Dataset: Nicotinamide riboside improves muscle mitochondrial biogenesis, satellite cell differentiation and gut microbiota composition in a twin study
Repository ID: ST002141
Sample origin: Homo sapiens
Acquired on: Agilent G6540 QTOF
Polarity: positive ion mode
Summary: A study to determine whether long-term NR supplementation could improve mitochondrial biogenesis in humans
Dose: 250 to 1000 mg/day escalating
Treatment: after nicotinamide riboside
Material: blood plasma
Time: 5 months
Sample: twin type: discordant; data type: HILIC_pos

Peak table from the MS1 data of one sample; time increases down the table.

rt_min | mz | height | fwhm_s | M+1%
4.47 | 111.092 | 4.4e2 | 10 | -
4.47 | 127.086 | 4.0e2 | 5 | -
4.48 | 199.129 | 8.7e2 | 9 | -
4.48 | 239.149 | 8.5e2 | 21 | -
4.48 | 513.416 | 4.5e2 | 13 | -
4.48 | 181.169 | 3.7e2 | 5 | -
4.49 | 224.127 | 1.1e3 | 4 | -
4.49 | 382.379 | 8.9e2 | 10 | -
4.49 | 377.328 | 6.2e2 | 4 | -
4.50 | 193.143 | 6.9e2 | 47 | -
4.50 | 363.310 | 5.0e2 | 16 | -
4.50 | 105.042 | 4.8e2 | 9 | -
4.51 | 289.292 | 4.8e2 | 7 | -
4.52 | 251.183 | 5.9e2 | 12 | -
4.52 | 309.227 | 4.9e2 | 15 | -
4.52 | 195.186 | 4.8e2 | 11 | -
4.52 | 585.474 | 3.9e2 | 13 | -
4.53 | 180.049 | 7.6e2 | 7 | -
4.53 | 237.169 | 5.7e2 | 8 | -
4.53 | 196.023 | 5.2e2 | 9 | -
4.53 | 120.082 | 4.8e2 | 3 | -
4.53 | 214.179 | 3.7e2 | 5 | -
4.54 | 158.067 | 1.5e3 | 9 | -
4.54 | 212.145 | 7.8e2 | 7 | -
4.54 | 469.437 | 6.5e2 | 3 | -
4.54 | 69.070 | 4.4e2 | 3 | -
4.54 | 211.143 | 3.9e2 | 9 | -
4.54 | 199.179 | 3.8e2 | 8 | -
4.55 | 391.284 | 1.5e3 | 19 | 28
4.55 | 794.545 | 8.6e2 | 6 | 51
4.55 | 377.326 | 8.0e2 | 9 | -
4.55 | 243.135 | 6.2e2 | 6 | -
4.55 | 430.161 | 5.9e2 | 23 | -
4.55 | 223.217 | 4.2e2 | 13 | -
4.55 | 165.111 | 3.9e2 | 5 | -
4.56 | 226.185 | 4.8e2 | 4 | -
4.56 | 708.500 | 4.8e2 | 8 | -
4.56 | 702.537 | 4.6e2 | 18 | -
4.56 | 522.376 | 4.0e2 | 4 | -
4.57 | 227.174 | 9.8e2 | 15 | -
4.57 | 679.514 | 5.6e2 | 6 | 47
4.57 | 557.446 | 5.2e2 | 10 | -
4.57 | 541.451 | 4.7e2 | 7 | -
4.57 | 312.362 | 4.5e2 | 25 | -
4.57 | 282.280 | 4.3e2 | 7 | -
4.57 | 234.221 | 4.3e2 | 12 | -
4.58 | 109.075 | 6.2e2 | 7 | -
4.58 | 484.408 | 5.8e2 | 5 | -
4.58 | 237.233 | 5.5e2 | 12 | -
4.58 | 158.153 | 4.8e2 | 10 | -
4.58 | 155.081 | 4.7e2 | 6 | -
4.59 | 243.288 | 8.1e2 | 4 | -
4.59 | 428.383 | 7.0e2 | 7 | -
4.59 | 59.060 | 5.9e2 | 6 | -
4.59 | 363.308 | 4.9e2 | 9 | -
4.60 | 395.355 | 9.7e2 | 20 | -
4.60 | 272.233 | 7.3e2 | 14 | -
4.60 | 262.252 | 3.7e2 | 4 | -
4.61 | 295.214 | 9.0e2 | 6 | -
4.61 | 156.114 | 6.3e2 | 6 | -
4.61 | 123.056 | 6.2e2 | 4 | -
4.61 | 408.182 | 5.7e2 | 9 | -
4.61 | 130.049 | 5.6e2 | 4 | -
4.61 | 425.365 | 5.2e2 | 16 | -
4.62 | 224.130 | 1.1e3 | 17 | -
4.62 | 122.054 | 8.7e2 | 18 | -
4.62 | 133.076 | 4.8e2 | 4 | -
4.62 | 251.153 | 4.7e2 | 7 | -
4.62 | 281.195 | 3.8e2 | 5 | -
4.63 | 168.122 | 9.2e2 | 16 | -
4.63 | 174.125 | 6.4e2 | 20 | -
4.63 | 136.112 | 5.4e2 | 6 | -
4.63 | 196.144 | 5.1e2 | 5 | -
4.63 | 89.060 | 4.5e2 | 7 | -
4.64 | 435.321 | 6.9e2 | 6 | -
4.64 | 322.286 | 6.1e2 | 13 | -
4.64 | 242.224 | 4.9e2 | 7 | -
4.64 | 208.133 | 4.6e2 | 11 | -
4.64 | 300.201 | 4.0e2 | 13 | -
4.65 | 222.112 | 8.7e2 | 15 | -
4.65 | 266.223 | 6.7e2 | 17 | -
4.65 | 241.156 | 6.2e2 | 8 | -
4.65 | 243.206 | 4.4e2 | 4 | -
4.65 | 145.985 | 4.0e2 | 4 | -
4.66 | 80.947 | 8.9e2 | 5 | -
4.66 | 707.491 | 8.5e2 | 8 | -
4.66 | 251.185 | 5.3e2 | 4 | -
4.67 | 413.270 | 8.0e2 | 5 | -
4.67 | 672.526 | 6.1e2 | 8 | -
4.67 | 409.371 | 5.7e2 | 15 | -
4.69 | 250.176 | 7.1e2 | 5 | -
4.71 | 1383.735 | 9.6e2 | 9 | -
4.71 | 429.319 | 7.7e2 | 8 | -
4.71 | 1248.764 | 4.9e2 | 10 | -
4.71 | 1417.731 | 4.5e2 | 7 | -
4.72 | 304.101 | 1.4e3 | 4 | -
4.72 | 1076.788 | 1.2e3 | 9 | -
4.72 | 443.333 | 1.2e3 | 8 | 37
4.72 | 259.153 | 7.2e2 | 7 | -
4.72 | 369.297 | 7.1e2 | 9 | -
4.72 | 92.981 | 6.3e2 | 3 | -
4.72 | 1044.801 | 4.7e2 | 9 | -
4.72 | 1112.786 | 4.2e2 | 9 | -
4.72 | 1111.290 | 4.0e2 | 8 | -
4.73 | 1315.748 | 1.0e3 | 9 | -
4.73 | 487.362 | 7.6e2 | 7 | -
4.73 | 457.348 | 7.0e2 | 9 | 46
4.73 | 531.386 | 6.5e2 | 5 | -
4.73 | 1281.250 | 6.2e2 | 8 | -
4.73 | 54.924 | 5.5e2 | 7 | -
4.73 | 1553.203 | 5.3e2 | 7 | -
4.73 | 473.343 | 4.2e2 | 10 | -
4.74 | 413.322 | 7.3e2 | 4 | -
4.74 | 1451.219 | 6.2e2 | 7 | -
4.74 | 1587.188 | 5.6e2 | 9 | -
4.74 | 975.314 | 5.6e2 | 8 | -
4.74 | 1009.304 | 5.5e2 | 7 | -
4.74 | 400.312 | 5.3e2 | 3 | -
4.74 | 1043.295 | 4.8e2 | 6 | 203
4.74 | 976.812 | 4.3e2 | 7 | -
4.74 | 261.129 | 4.3e2 | 6 | -
4.75 | 872.831 | 1.2e3 | 6 | -
4.75 | 499.903 | 1.1e3 | 7 | 36
4.75 | 1349.242 | 5.8e2 | 7 | -
4.75 | 65.772 | 4.6e2 | 3 | -
4.75 | 1349.741 | 3.7e2 | 6 | -
4.76 | 1008.803 | 1.4e3 | 8 | 20
4.76 | 1416.727 | 1.1e3 | 7 | -
4.76 | 1552.702 | 9.3e2 | 7 | 42
4.76 | 804.843 | 7.1e2 | 9 | 52
4.76 | 1077.294 | 5.7e2 | 8 | -
4.76 | 1145.285 | 5.7e2 | 6 | -
4.76 | 341.264 | 5.4e2 | 6 | -
4.76 | 587.546 | 5.1e2 | 18 | -
4.76 | 517.371 | 4.6e2 | 6 | -
4.76 | 77.245 | 4.6e2 | 5 | -
4.76 | 89.475 | 4.1e2 | 3 | -
4.77 | 355.282 | 9.5e2 | 11 | -
4.77 | 91.980 | 9.1e2 | 5 | -
4.77 | 65.607 | 5.7e2 | 2 | -
4.77 | 1485.218 | 5.2e2 | 7 | 102
4.78 | 1212.765 | 1.6e3 | 8 | 26
4.78 | 399.307 | 1.2e3 | 9 | 38
4.78 | 1348.739 | 1.2e3 | 7 | -
4.78 | 1280.754 | 1.1e3 | 9 | 45
4.78 | 940.817 | 1.1e3 | 9 | -
4.78 | 385.291 | 6.6e2 | 7 | -
4.78 | 1519.212 | 6.2e2 | 4 | 141
4.78 | 568.891 | 3.9e2 | 8 | -
4.78 | 772.851 | 3.8e2 | 5 | -
4.79 | 217.105 | 7.4e2 | 14 | -
4.79 | 1213.267 | 6.3e2 | 8 | -
4.79 | 1383.237 | 5.7e2 | 8 | -
4.79 | 1077.792 | 3.7e2 | 7 | -
4.80 | 173.078 | 1.4e3 | 12 | -
4.80 | 1144.781 | 1.2e3 | 8 | -
4.80 | 65.019 | 1.0e3 | 9 | -
4.80 | 1247.262 | 6.4e2 | 5 | 168
4.80 | 1315.244 | 6.2e2 | 8 | -
4.80 | 1179.284 | 5.8e2 | 3 | 153
4.80 | 237.232 | 4.2e2 | 5 | -
4.81 | 230.157 | 6.7e2 | 9 | -
4.81 | 559.517 | 6.1e2 | 17 | -
4.81 | 115.086 | 5.5e2 | 7 | -
4.81 | 273.167 | 5.3e2 | 11 | -
4.81 | 685.431 | 4.7e2 | 8 | -
4.82 | 1304.715 | 4.7e2 | 9 | -
4.82 | 1288.743 | 3.9e2 | 4 | -
4.82 | 1424.714 | 3.8e2 | 3 | -
4.82 | 425.362 | 3.8e2 | 6 | -
4.83 | 1032.771 | 7.7e2 | 6 | -
4.83 | 212.140 | 7.6e2 | 6 | -
4.83 | 1372.706 | 5.0e2 | 6 | -
4.83 | 1016.799 | 4.6e2 | 4 | -
4.83 | 283.174 | 4.6e2 | 2 | -
4.83 | 1170.739 | 4.5e2 | 3 | -
4.83 | 1220.757 | 4.3e2 | 4 | -
4.83 | 497.423 | 4.3e2 | 32 | -
4.83 | 1560.706 | 4.2e2 | 3 | -
4.83 | 880.822 | 4.2e2 | 7 | -
4.83 | 1003.794 | 3.9e2 | 4 | -
4.84 | 512.416 | 1.3e3 | 40 | -
4.84 | 608.876 | 1.1e3 | 10 | -
4.84 | 896.796 | 1.0e3 | 8 | -
4.84 | 1100.754 | 7.8e2 | 6 | -
4.84 | 359.125 | 6.7e2 | 4 | -
4.84 | 1236.728 | 6.1e2 | 6 | -
4.84 | 1152.775 | 5.9e2 | 4 | -
4.84 | 1440.689 | 5.3e2 | 4 | -
4.84 | 311.255 | 4.5e2 | 6 | -
4.85 | 105.954 | 9.3e2 | 7 | -
4.85 | 828.808 | 8.6e2 | 10 | -
4.85 | 964.781 | 8.0e2 | 6 | -
4.85 | 377.329 | 6.6e2 | 6 | -
4.85 | 1168.740 | 6.6e2 | 6 | -
4.85 | 123.054 | 5.7e2 | 3 | -
4.85 | 354.895 | 5.6e2 | 5 | -
4.85 | 744.847 | 4.9e2 | 6 | -
4.85 | 898.794 | 4.6e2 | 5 | -
4.85 | 948.808 | 4.5e2 | 6 | -
